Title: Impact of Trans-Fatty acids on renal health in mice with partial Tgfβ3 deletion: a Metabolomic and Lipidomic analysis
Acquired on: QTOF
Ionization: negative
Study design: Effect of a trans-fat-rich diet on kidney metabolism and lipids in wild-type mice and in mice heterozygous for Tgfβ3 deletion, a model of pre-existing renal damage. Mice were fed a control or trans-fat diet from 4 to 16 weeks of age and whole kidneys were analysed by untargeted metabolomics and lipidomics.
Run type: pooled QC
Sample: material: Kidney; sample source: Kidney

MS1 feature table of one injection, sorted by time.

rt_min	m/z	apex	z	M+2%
28.89	165.041	8.9e2	-	-
28.91	126.881	2.8e3	-	-
28.93	110.981	2.1e3	-	-
28.93	218.869	1.2e3	-	-
28.94	178.952	1.4e3	-	-
28.96	341.109	1.6e3	-	-
28.96	157.010	9.4e2	-	-
28.96	131.995	8.9e2	-	-
28.99	99.945	1.3e3	-	-
29.01	760.962	9.7e2	-	-
29.03	293.987	9.9e2	-	-
29.06	114.949	9.2e2	-	-
29.08	180.899	1.8e3	-	-
29.08	86.954	8.9e2	-	-
29.09	204.955	1.1e3	-	-
29.09	236.930	9.6e2	-	-
29.11	174.878	9.3e2	-	-
29.13	57.951	1.3e3	-	-
29.13	365.889	1.1e3	-	-
29.16	322.888	1.1e3	-	-
29.16	170.871	1.0e3	-	-
29.18	119.946	9.4e2	-	-
29.19	94.921	1.1e3	-	-
29.19	305.918	9.0e2	-	-
29.21	209.927	1.2e3	-	-
29.23	132.960	3.3e3	-	-
29.24	204.941	1.8e3	-	-
29.24	290.936	1.0e3	-	-
29.26	188.947	1.1e3	-	-
29.26	296.990	9.0e2	-	-
29.28	507.875	9.0e2	-	-
29.29	94.995	1.2e3	-	-
29.29	333.937	9.3e2	-	-
29.33	422.970	9.0e2	-	-
29.36	118.980	1.3e3	-	-
29.36	780.823	9.6e2	-	-
29.36	1026.942	9.6e2	-	-
29.36	139.891	9.3e2	-	-
29.36	93.035	9.0e2	-	-
29.38	393.894	8.9e2	-	-
29.39	420.841	1.9e3	-	-
29.39	225.897	1.1e3	-	-
29.39	165.979	1.0e3	-	-
29.41	180.901	1.9e3	-	-
29.43	472.969	9.7e2	-	-
29.48	375.951	1.7e3	-	-
29.51	180.910	1.2e3	-	-
29.51	269.131	1.0e3	-	-
29.51	460.857	9.4e2	-	-
29.53	187.942	1.4e3	-	-
29.54	262.911	9.3e2	-	-
29.54	172.868	9.2e2	-	-
29.56	178.977	1.3e3	-	-
29.58	143.937	1.2e3	-	-
29.63	114.949	9.9e2	-	-
29.63	203.940	8.9e2	-	-
29.64	254.933	1.6e3	-	-
29.66	370.003	9.3e2	-	-
29.66	368.977	9.1e2	-	-
29.68	989.932	9.7e2	-	-
29.68	197.963	9.6e2	-	-
29.68	739.949	9.3e2	-	-
29.69	144.943	1.2e3	-	-
29.69	1052.942	9.7e2	-	-
29.71	180.915	1.2e3	-	-
29.73	188.948	1.0e3	-	-
29.73	154.991	9.6e2	-	-
29.77	180.900	1.3e3	-	-
29.77	170.871	9.4e2	-	-
29.79	180.909	1.3e3	-	-
29.81	264.965	1.6e3	-	-
29.81	521.991	9.3e2	-	-
29.84	204.956	1.2e3	-	-
29.84	690.963	9.1e2	-	-
29.86	154.992	1.1e3	-	-
29.87	398.885	1.3e3	-	-
29.87	188.946	1.2e3	-	-
29.89	119.946	9.5e2	-	-
29.91	173.871	1.2e3	-	-
29.91	356.924	1.1e3	-	-
29.91	322.892	9.1e2	-	-
29.92	129.880	8.9e2	-	-
29.94	272.960	9.6e2	-	-
29.96	227.968	1.0e3	-	-
29.99	308.909	9.0e2	-	-
30.01	172.990	1.4e3	-	-
30.01	209.928	8.9e2	-	-
30.02	99.945	1.2e3	-	-
30.04	180.914	1.2e3	-	-
30.04	810.956	9.3e2	-	-
30.06	458.001	1.8e3	-	-
30.07	154.992	1.1e3	-	-
30.11	146.961	2.3e3	-	-
30.11	180.900	2.0e3	-	-
30.11	324.885	1.2e3	-	-
30.11	94.995	9.7e2	-	-
30.12	231.931	1.3e3	-	-
30.12	1024.943	1.0e3	-	-
30.12	204.956	9.2e2	-	-
30.16	254.931	1.3e3	-	-
